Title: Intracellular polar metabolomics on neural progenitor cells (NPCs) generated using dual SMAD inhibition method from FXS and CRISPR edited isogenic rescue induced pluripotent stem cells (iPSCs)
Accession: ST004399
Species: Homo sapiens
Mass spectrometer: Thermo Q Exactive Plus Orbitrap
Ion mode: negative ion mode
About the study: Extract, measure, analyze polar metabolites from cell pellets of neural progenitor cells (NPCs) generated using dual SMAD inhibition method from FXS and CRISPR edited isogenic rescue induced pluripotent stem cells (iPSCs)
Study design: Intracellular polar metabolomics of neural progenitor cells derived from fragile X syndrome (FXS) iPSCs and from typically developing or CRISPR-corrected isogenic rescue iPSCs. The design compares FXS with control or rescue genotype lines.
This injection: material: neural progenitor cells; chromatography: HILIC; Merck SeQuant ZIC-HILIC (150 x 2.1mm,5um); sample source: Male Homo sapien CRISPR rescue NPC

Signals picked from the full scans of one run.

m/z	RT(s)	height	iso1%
116.024	460	1.0e5	-
96.008	460	9.4e4	-
150.888	460	8.6e4	-
188.057	460	8.1e4	-
161.082	460	7.6e4	-
130.924	460	7.6e4	-
269.901	460	6.6e4	-
286.880	460	2.5e5	-
288.877	460	1.4e5	-
444.864	460	9.8e4	-
628.747	460	7.0e4	51
328.925	461	1.8e5	-
252.941	461	1.5e5	-
187.072	461	1.3e5	-
412.825	461	1.2e5	30
132.029	461	1.2e5	-
288.916	461	1.0e5	-
281.036	461	9.0e4	-
117.014	461	8.3e4	-
140.045	461	7.3e4	-
132.048	461	7.0e4	-
466.869	461	6.7e4	31
228.865	461	6.4e4	-
550.769	461	1.1e5	41
509.813	461	6.8e4	-
176.056	463	4.3e5	-
257.925	463	3.8e5	-
199.019	463	3.4e5	-
148.863	463	3.2e5	-
279.039	463	3.0e5	-
158.045	463	2.9e5	-
311.902	463	2.3e5	-
371.868	463	2.0e5	-
442.867	463	1.9e5	-
372.865	463	1.4e5	-
102.018	463	1.4e5	-
144.056	463	1.2e5	-
213.089	463	1.2e5	-
199.953	463	9.4e4	-
167.034	463	9.0e4	-
